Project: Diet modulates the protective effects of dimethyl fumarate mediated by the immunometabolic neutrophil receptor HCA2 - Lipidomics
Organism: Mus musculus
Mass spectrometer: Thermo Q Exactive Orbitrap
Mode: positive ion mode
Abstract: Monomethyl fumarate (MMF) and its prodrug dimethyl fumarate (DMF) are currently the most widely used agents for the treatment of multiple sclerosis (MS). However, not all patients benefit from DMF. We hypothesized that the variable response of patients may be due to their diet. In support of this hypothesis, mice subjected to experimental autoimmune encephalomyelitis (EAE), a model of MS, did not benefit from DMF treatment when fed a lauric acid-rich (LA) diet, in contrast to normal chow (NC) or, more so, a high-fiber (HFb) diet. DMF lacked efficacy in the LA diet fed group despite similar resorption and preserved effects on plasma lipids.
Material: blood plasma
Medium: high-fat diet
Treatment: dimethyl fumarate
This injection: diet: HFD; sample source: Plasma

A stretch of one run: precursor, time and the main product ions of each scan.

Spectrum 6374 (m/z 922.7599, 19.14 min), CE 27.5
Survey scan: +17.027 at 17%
- mz:67.055; int:25
- mz:79.054; int:19
- mz:81.070; int:48
- mz:91.055; int:25
- mz:91.949; int:34
- mz:91.955; int:33
- mz:95.086; int:44
- mz:109.101; int:19
- mz:121.101; int:23
- mz:135.118; int:18
- mz:263.235; int:20
- mz:380.451; int:18
- mz:645.479; int:24
- mz:922.762; int:100

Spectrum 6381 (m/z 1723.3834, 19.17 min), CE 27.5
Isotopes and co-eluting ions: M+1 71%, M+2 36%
- mz:132.176; int:5
- mz:200.588; int:8
- mz:214.997; int:8
- mz:240.231; int:8
- mz:301.916; int:8
- mz:315.726; int:9
- mz:505.226; int:10
- mz:645.487; int:18
- mz:662.746; int:10
- mz:821.662; int:41
- mz:822.672; int:29
- mz:923.713; int:100
- mz:924.713; int:80
- mz:1398.109; int:11

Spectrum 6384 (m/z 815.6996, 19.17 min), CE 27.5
- mz:91.951; int:23
- mz:125.000; int:5
- mz:184.074; int:100
- mz:308.804; int:7
- mz:496.193; int:6

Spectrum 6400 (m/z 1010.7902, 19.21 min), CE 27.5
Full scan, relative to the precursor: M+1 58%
- mz:83.037; int:22
- mz:84.019; int:22
- mz:91.950; int:100
- mz:274.841; int:29
- mz:334.248; int:24
- mz:336.173; int:27
- mz:378.229; int:23
- mz:469.454; int:23
- mz:504.158; int:26
- mz:585.013; int:32
- mz:751.023; int:30

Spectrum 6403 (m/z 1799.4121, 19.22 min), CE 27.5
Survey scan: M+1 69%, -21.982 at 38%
- mz:138.544; int:26
- mz:167.929; int:27
- mz:208.194; int:30
- mz:246.025; int:34
- mz:356.737; int:36
- mz:897.711; int:74
- mz:923.714; int:100
- mz:973.729; int:75
- mz:1276.455; int:51
- mz:1346.410; int:62

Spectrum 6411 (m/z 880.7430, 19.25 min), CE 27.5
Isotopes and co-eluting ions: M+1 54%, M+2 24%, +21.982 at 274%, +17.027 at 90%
- mz:67.055; int:39
- mz:88.998; int:38
- mz:91.953; int:100
- mz:95.086; int:40
- mz:124.970; int:30
- mz:133.102; int:37
- mz:135.117; int:37
- mz:184.074; int:60
- mz:203.179; int:45
- mz:263.240; int:42
- mz:559.472; int:54
- mz:736.961; int:36

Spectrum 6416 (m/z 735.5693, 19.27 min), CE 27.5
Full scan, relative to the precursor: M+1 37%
- mz:91.951; int:47
- mz:107.851; int:13
- mz:168.937; int:12
- mz:258.911; int:13
- mz:367.224; int:100
- mz:387.219; int:13
- mz:735.566; int:27

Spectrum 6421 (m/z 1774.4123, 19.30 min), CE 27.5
- mz:280.630; int:7
- mz:313.018; int:7
- mz:324.906; int:8
- mz:561.718; int:7
- mz:593.455; int:13
- mz:619.471; int:35
- mz:621.489; int:10
- mz:626.574; int:7
- mz:645.486; int:14
- mz:705.142; int:8
- mz:873.695; int:64
- mz:874.703; int:32
- mz:923.712; int:100
- mz:924.711; int:66

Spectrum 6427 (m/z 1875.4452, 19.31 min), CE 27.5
- mz:262.667; int:55
- mz:321.000; int:54
- mz:363.780; int:57
- mz:500.503; int:83
- mz:527.030; int:60
- mz:587.674; int:65
- mz:923.723; int:83
- mz:924.716; int:100
- mz:973.730; int:87
- mz:1011.279; int:79

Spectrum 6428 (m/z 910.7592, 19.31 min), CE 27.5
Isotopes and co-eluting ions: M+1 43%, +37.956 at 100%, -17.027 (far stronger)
- mz:91.953; int:100
- mz:91.994; int:33
- mz:310.216; int:32
- mz:414.357; int:29
- mz:700.863; int:30
- mz:710.963; int:33
- mz:735.059; int:37
- mz:771.430; int:29

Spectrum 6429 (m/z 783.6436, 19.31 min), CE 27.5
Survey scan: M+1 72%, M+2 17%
- mz:91.947; int:10
- mz:91.953; int:36
- mz:115.027; int:11
- mz:184.074; int:100
- mz:196.117; int:11
- mz:345.079; int:11
- mz:398.221; int:14
- mz:783.645; int:43

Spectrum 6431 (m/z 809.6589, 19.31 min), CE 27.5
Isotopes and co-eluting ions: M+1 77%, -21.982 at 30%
- mz:64.098; int:20
- mz:91.950; int:100
- mz:91.955; int:44
- mz:184.074; int:79
- mz:299.335; int:28
- mz:809.654; int:52

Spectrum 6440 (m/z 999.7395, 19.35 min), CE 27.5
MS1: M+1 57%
- mz:91.952; int:100
- mz:96.128; int:21
- mz:269.092; int:28
- mz:285.730; int:23
- mz:517.361; int:25
- mz:662.862; int:24
- mz:999.732; int:100

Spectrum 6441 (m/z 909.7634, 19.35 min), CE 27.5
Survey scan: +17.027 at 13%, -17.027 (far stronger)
- mz:83.863; int:17
- mz:91.952; int:100
- mz:111.714; int:22
- mz:127.442; int:18
- mz:200.999; int:24
- mz:280.473; int:21
- mz:301.445; int:18
- mz:357.829; int:26

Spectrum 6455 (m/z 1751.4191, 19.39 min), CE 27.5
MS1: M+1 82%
- mz:136.247; int:20
- mz:143.559; int:20
- mz:145.670; int:25
- mz:158.029; int:23
- mz:283.415; int:29
- mz:366.966; int:34
- mz:397.224; int:37
- mz:621.045; int:38
- mz:873.690; int:82
- mz:874.701; int:58
- mz:899.707; int:100
- mz:900.722; int:53
- mz:988.475; int:51
- mz:1493.293; int:46

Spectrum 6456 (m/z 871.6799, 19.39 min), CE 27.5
- mz:67.055; int:55
- mz:81.070; int:96
- mz:82.073; int:36
- mz:83.086; int:53
- mz:91.954; int:74
- mz:93.071; int:54
- mz:95.086; int:67
- mz:109.102; int:63
- mz:121.102; int:50
- mz:123.117; int:35
- mz:573.477; int:42
- mz:574.485; int:45
- mz:575.495; int:38
- mz:871.672; int:100

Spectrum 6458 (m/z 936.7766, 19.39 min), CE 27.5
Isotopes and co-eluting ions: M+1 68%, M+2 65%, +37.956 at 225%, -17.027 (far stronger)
- mz:85.009; int:35
- mz:91.949; int:100
- mz:91.954; int:76
- mz:191.093; int:48
- mz:365.956; int:39
- mz:602.334; int:50
- mz:733.596; int:48

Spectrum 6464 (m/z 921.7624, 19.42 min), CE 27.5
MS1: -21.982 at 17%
- mz:67.055; int:35
- mz:69.070; int:25
- mz:81.070; int:45
- mz:82.073; int:39
- mz:83.086; int:34
- mz:91.055; int:29
- mz:91.954; int:39
- mz:93.070; int:42
- mz:95.086; int:57
- mz:109.102; int:28
- mz:133.102; int:25
- mz:203.181; int:30
- mz:319.224; int:26
- mz:921.757; int:100

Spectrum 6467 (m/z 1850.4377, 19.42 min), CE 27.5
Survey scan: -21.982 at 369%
- mz:153.329; int:10
- mz:243.024; int:14
- mz:327.230; int:15
- mz:353.740; int:15
- mz:581.931; int:16
- mz:629.831; int:16
- mz:645.490; int:29
- mz:923.709; int:77
- mz:949.727; int:100

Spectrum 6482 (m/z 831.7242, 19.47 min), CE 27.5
- mz:67.055; int:28
- mz:81.070; int:71
- mz:91.949; int:100
- mz:95.086; int:38
- mz:184.074; int:65
- mz:223.155; int:31
- mz:331.410; int:28
- mz:437.804; int:30
- mz:478.319; int:30
- mz:534.458; int:52

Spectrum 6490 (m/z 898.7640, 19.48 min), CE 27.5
- mz:67.055; int:49
- mz:79.055; int:37
- mz:81.070; int:80
- mz:91.953; int:100
- mz:93.070; int:49
- mz:95.086; int:78
- mz:109.101; int:35
- mz:121.102; int:53
- mz:336.073; int:34
- mz:338.276; int:34
- mz:469.038; int:30
- mz:593.464; int:29
- mz:600.498; int:52
- mz:601.501; int:35

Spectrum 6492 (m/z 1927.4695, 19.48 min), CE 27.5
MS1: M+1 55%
- mz:143.221; int:11
- mz:144.140; int:11
- mz:239.448; int:19
- mz:260.909; int:16
- mz:282.383; int:16
- mz:645.483; int:28
- mz:669.489; int:59
- mz:695.503; int:38
- mz:949.731; int:76
- mz:950.733; int:35
- mz:999.744; int:100
- mz:1000.747; int:48
- mz:1251.046; int:26
- mz:1662.570; int:26

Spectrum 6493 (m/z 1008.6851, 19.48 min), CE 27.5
- mz:80.948; int:53
- mz:88.952; int:14
- mz:91.952; int:78
- mz:118.073; int:14
- mz:341.220; int:16
- mz:923.739; int:19
- mz:950.738; int:100

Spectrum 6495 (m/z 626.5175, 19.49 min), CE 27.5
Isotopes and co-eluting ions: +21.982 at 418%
- mz:67.055; int:68
- mz:68.058; int:43
- mz:69.070; int:48
- mz:81.070; int:69
- mz:83.086; int:52
- mz:91.951; int:100
- mz:95.086; int:36
- mz:96.089; int:42
- mz:174.796; int:36
- mz:199.060; int:37

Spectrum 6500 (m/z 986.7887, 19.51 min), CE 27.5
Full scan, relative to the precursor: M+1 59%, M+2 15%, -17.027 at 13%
- mz:87.875; int:21
- mz:91.952; int:100
- mz:135.163; int:24
- mz:299.745; int:23
- mz:489.423; int:25
- mz:939.896; int:27

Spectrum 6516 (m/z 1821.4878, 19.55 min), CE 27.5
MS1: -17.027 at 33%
- mz:131.086; int:45
- mz:133.101; int:46
- mz:135.117; int:31
- mz:203.180; int:79
- mz:263.239; int:33
- mz:287.239; int:33
- mz:337.275; int:100
- mz:391.698; int:28
- mz:573.492; int:84
- mz:597.490; int:49
- mz:623.507; int:95
- mz:624.513; int:39
- mz:825.781; int:28
- mz:943.862; int:34

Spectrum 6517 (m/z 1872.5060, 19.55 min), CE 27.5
- mz:131.086; int:32
- mz:133.102; int:35
- mz:135.117; int:25
- mz:185.133; int:29
- mz:203.180; int:76
- mz:252.784; int:31
- mz:269.229; int:40
- mz:337.275; int:92
- mz:462.650; int:32
- mz:541.066; int:36
- mz:623.510; int:100
- mz:624.516; int:35
- mz:957.882; int:38
- mz:1281.898; int:45

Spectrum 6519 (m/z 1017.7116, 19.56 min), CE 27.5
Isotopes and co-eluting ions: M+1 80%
- mz:91.947; int:13
- mz:91.953; int:32
- mz:198.787; int:8
- mz:327.235; int:9
- mz:344.271; int:7
- mz:624.908; int:9
- mz:639.982; int:8
- mz:645.484; int:25
- mz:669.481; int:11
- mz:831.344; int:9
- mz:949.726; int:100

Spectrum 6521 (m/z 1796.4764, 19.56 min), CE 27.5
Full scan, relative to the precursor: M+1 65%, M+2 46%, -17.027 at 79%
- mz:148.458; int:60
- mz:286.359; int:69
- mz:320.530; int:72
- mz:554.212; int:96
- mz:812.384; int:98
- mz:1048.073; int:90
- mz:1512.708; int:100

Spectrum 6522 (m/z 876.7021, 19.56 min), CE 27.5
- mz:81.070; int:15
- mz:91.948; int:31
- mz:91.954; int:33
- mz:184.075; int:28
- mz:406.152; int:19
- mz:876.710; int:100

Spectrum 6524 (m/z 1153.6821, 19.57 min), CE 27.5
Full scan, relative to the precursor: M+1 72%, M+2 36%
- mz:87.892; int:10
- mz:90.936; int:11
- mz:90.977; int:66
- mz:91.951; int:100
- mz:158.965; int:65
- mz:226.953; int:19
- mz:339.017; int:13
- mz:949.716; int:15

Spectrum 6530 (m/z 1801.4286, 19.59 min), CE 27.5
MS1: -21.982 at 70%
- mz:203.181; int:9
- mz:261.627; int:9
- mz:348.492; int:10
- mz:393.773; int:10
- mz:450.084; int:11
- mz:623.503; int:15
- mz:645.488; int:25
- mz:646.485; int:11
- mz:873.696; int:52
- mz:874.701; int:20
- mz:899.711; int:13
- mz:923.708; int:21
- mz:949.732; int:100
- mz:950.732; int:51

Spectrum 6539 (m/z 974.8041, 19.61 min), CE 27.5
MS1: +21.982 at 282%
- mz:81.070; int:43
- mz:91.950; int:100
- mz:103.873; int:22
- mz:120.961; int:19
- mz:162.841; int:19
- mz:226.953; int:34
- mz:670.715; int:24

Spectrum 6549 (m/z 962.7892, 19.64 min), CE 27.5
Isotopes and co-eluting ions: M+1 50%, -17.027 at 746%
- mz:91.951; int:100
- mz:618.986; int:25
- mz:696.236; int:23
- mz:721.760; int:26

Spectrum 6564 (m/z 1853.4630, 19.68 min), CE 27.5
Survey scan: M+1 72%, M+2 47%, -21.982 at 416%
- mz:172.164; int:11
- mz:222.205; int:11
- mz:327.232; int:12
- mz:493.776; int:14
- mz:555.023; int:14
- mz:621.492; int:17
- mz:645.489; int:34
- mz:671.505; int:21
- mz:899.711; int:32
- mz:925.728; int:50
- mz:949.729; int:62
- mz:950.738; int:41
- mz:975.749; int:100
- mz:976.746; int:48

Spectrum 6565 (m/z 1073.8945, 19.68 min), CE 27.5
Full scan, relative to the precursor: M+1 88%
- mz:86.097; int:6
- mz:87.918; int:4
- mz:91.947; int:7
- mz:91.954; int:17
- mz:184.074; int:100
- mz:242.769; int:4
- mz:254.775; int:4
- mz:412.508; int:4
- mz:678.431; int:4
- mz:683.062; int:4
- mz:696.151; int:5
- mz:855.797; int:4
- mz:991.420; int:4

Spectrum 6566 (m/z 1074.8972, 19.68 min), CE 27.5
- mz:79.001; int:5
- mz:86.096; int:7
- mz:91.950; int:24
- mz:91.955; int:9
- mz:100.918; int:5
- mz:141.050; int:6
- mz:184.074; int:100
- mz:185.078; int:6
- mz:361.409; int:6

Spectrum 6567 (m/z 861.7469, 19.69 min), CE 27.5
- mz:60.056; int:94
- mz:60.081; int:100
- mz:91.949; int:93
- mz:91.955; int:68
- mz:193.236; int:32
- mz:300.994; int:31
- mz:552.855; int:34

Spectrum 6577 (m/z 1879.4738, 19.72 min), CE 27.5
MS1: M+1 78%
- mz:337.276; int:5
- mz:599.507; int:3
- mz:621.489; int:7
- mz:623.503; int:8
- mz:645.488; int:33
- mz:646.490; int:8
- mz:649.525; int:5
- mz:671.505; int:19
- mz:672.509; int:4
- mz:695.503; int:8
- mz:925.729; int:57
- mz:926.731; int:26
- mz:975.745; int:100
- mz:976.748; int:52

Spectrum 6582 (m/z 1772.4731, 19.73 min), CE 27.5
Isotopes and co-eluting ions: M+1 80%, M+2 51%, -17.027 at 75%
- mz:130.209; int:39
- mz:146.133; int:40
- mz:147.092; int:50
- mz:149.286; int:45
- mz:203.181; int:95
- mz:205.126; int:52
- mz:229.134; int:57
- mz:246.795; int:54
- mz:293.084; int:58
- mz:299.359; int:76
- mz:332.781; int:60
- mz:337.276; int:100
- mz:812.571; int:74
- mz:1226.523; int:86

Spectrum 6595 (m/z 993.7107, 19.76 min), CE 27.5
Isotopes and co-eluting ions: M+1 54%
- mz:79.096; int:4
- mz:91.953; int:23
- mz:95.086; int:4
- mz:102.859; int:6
- mz:141.098; int:5
- mz:291.279; int:4
- mz:474.443; int:4
- mz:599.506; int:6
- mz:621.490; int:21
- mz:645.490; int:26
- mz:925.729; int:100
- mz:982.240; int:5

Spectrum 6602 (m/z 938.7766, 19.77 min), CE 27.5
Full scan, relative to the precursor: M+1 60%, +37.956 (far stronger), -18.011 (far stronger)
- mz:81.070; int:37
- mz:91.948; int:64
- mz:91.954; int:100
- mz:199.105; int:39
- mz:218.807; int:35
- mz:239.030; int:47
- mz:396.954; int:41

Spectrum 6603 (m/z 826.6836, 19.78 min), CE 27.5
- mz:91.948; int:42
- mz:91.954; int:82
- mz:96.874; int:32
- mz:118.143; int:28
- mz:241.814; int:31
- mz:378.934; int:37
- mz:490.052; int:36
- mz:508.252; int:36
- mz:826.682; int:100

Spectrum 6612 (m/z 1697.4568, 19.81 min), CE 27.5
- mz:123.117; int:11
- mz:135.117; int:8
- mz:216.903; int:8
- mz:237.221; int:6
- mz:263.238; int:14
- mz:275.900; int:6
- mz:305.318; int:7
- mz:409.036; int:7
- mz:547.473; int:82
- mz:573.488; int:95
- mz:599.504; int:100
- mz:649.833; int:7
- mz:1370.044; int:10
- mz:1690.637; int:10

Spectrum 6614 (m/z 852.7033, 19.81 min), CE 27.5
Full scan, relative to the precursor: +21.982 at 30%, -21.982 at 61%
- mz:91.949; int:52
- mz:91.955; int:24
- mz:103.895; int:8
- mz:106.886; int:10
- mz:187.775; int:8
- mz:385.205; int:9
- mz:459.807; int:11
- mz:550.483; int:10
- mz:571.464; int:10
- mz:852.706; int:100

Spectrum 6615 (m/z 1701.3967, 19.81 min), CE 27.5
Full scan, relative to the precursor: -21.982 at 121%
- mz:155.538; int:35
- mz:182.516; int:34
- mz:212.380; int:39
- mz:355.609; int:39
- mz:404.315; int:50
- mz:548.483; int:62
- mz:549.486; int:64
- mz:574.495; int:48
- mz:600.509; int:62
- mz:601.516; int:59
- mz:869.977; int:58
- mz:875.721; int:71
- mz:925.733; int:100
- mz:926.727; int:86

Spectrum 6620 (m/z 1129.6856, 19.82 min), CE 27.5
- mz:90.977; int:100
- mz:91.952; int:77
- mz:133.150; int:16
- mz:158.965; int:79
- mz:305.102; int:22
- mz:471.311; int:19
- mz:682.759; int:20
- mz:1000.578; int:23

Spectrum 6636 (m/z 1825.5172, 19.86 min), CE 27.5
- mz:131.085; int:7
- mz:133.101; int:10
- mz:135.117; int:7
- mz:203.179; int:8
- mz:263.238; int:10
- mz:337.275; int:19
- mz:349.279; int:6
- mz:599.505; int:100
- mz:623.511; int:14
- mz:625.523; int:14
- mz:649.525; int:16
- mz:902.743; int:9
- mz:1527.539; int:8
- mz:1805.597; int:7

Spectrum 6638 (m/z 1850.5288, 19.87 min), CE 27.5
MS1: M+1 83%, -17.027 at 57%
- mz:203.181; int:8
- mz:273.025; int:10
- mz:383.832; int:12
- mz:463.124; int:11
- mz:599.505; int:44
- mz:619.582; int:11
- mz:621.492; int:21
- mz:622.493; int:24
- mz:641.396; int:12
- mz:901.733; int:80
- mz:902.732; int:100
- mz:903.746; int:37
- mz:992.339; int:16
- mz:1022.043; int:13

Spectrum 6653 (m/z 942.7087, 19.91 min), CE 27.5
- mz:89.874; int:19
- mz:91.858; int:21
- mz:91.952; int:100
- mz:182.841; int:26
- mz:328.659; int:23
- mz:679.097; int:22

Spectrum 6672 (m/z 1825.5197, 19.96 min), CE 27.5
- mz:133.102; int:11
- mz:135.117; int:8
- mz:161.132; int:6
- mz:175.148; int:6
- mz:203.180; int:13
- mz:263.238; int:12
- mz:337.274; int:20
- mz:339.290; int:12
- mz:599.505; int:100
- mz:600.509; int:25
- mz:601.518; int:12
- mz:623.509; int:6
- mz:625.518; int:15
- mz:649.521; int:14

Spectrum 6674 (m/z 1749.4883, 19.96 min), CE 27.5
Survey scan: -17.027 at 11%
- mz:121.101; int:7
- mz:123.117; int:8
- mz:135.117; int:5
- mz:149.133; int:5
- mz:163.149; int:7
- mz:263.238; int:12
- mz:337.275; int:5
- mz:573.489; int:31
- mz:574.497; int:8
- mz:575.510; int:7
- mz:597.493; int:7
- mz:599.505; int:100
- mz:600.509; int:29
- mz:601.521; int:6

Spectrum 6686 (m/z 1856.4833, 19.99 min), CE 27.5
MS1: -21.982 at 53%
- mz:621.487; int:22
- mz:645.491; int:18
- mz:647.501; int:45
- mz:670.494; int:16
- mz:671.499; int:13
- mz:673.517; int:18
- mz:901.730; int:50
- mz:925.735; int:50
- mz:926.732; int:65
- mz:927.739; int:39
- mz:951.743; int:100
- mz:952.750; int:61
- mz:953.755; int:17
- mz:977.759; int:95

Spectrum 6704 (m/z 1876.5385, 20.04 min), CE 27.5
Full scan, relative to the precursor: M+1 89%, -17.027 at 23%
- mz:131.086; int:16
- mz:133.101; int:29
- mz:135.117; int:27
- mz:149.133; int:16
- mz:171.117; int:20
- mz:199.148; int:15
- mz:203.180; int:59
- mz:265.253; int:18
- mz:269.228; int:38
- mz:287.239; int:24
- mz:339.290; int:100
- mz:625.519; int:89
- mz:626.528; int:33
- mz:647.508; int:21

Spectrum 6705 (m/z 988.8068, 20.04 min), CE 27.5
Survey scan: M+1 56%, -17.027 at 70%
- mz:91.949; int:100
- mz:91.955; int:49
- mz:135.004; int:31
- mz:149.057; int:26
- mz:214.960; int:28
- mz:462.489; int:36
- mz:903.733; int:48
- mz:958.685; int:34

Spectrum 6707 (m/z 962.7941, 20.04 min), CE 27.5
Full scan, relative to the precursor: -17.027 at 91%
- mz:91.953; int:100
- mz:687.523; int:25
- mz:839.477; int:29
- mz:840.214; int:29

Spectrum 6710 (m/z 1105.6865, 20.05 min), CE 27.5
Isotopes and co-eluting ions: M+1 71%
- mz:90.977; int:100
- mz:91.949; int:32
- mz:91.955; int:21
- mz:158.965; int:85
- mz:226.952; int:21
- mz:290.717; int:9
- mz:433.665; int:9
- mz:473.769; int:10
- mz:500.590; int:9
- mz:901.704; int:11

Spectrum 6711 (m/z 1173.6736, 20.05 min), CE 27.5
- mz:90.977; int:87
- mz:91.949; int:71
- mz:91.955; int:61
- mz:107.938; int:31
- mz:109.033; int:26
- mz:158.965; int:89
- mz:226.952; int:100
- mz:710.918; int:39
- mz:827.660; int:34
- mz:901.720; int:68

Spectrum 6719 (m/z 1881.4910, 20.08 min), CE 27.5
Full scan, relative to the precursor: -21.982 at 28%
- mz:339.291; int:5
- mz:625.523; int:7
- mz:647.503; int:31
- mz:648.512; int:5
- mz:669.489; int:11
- mz:951.548; int:5
- mz:951.745; int:100
- mz:952.749; int:38
- mz:1526.816; int:4

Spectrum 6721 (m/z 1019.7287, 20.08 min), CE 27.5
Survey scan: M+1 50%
- mz:76.005; int:5
- mz:91.951; int:52
- mz:138.106; int:5
- mz:327.235; int:6
- mz:335.909; int:6
- mz:484.350; int:5
- mz:486.585; int:6
- mz:647.507; int:24
- mz:655.866; int:7
- mz:669.484; int:8
- mz:775.862; int:7
- mz:951.745; int:100
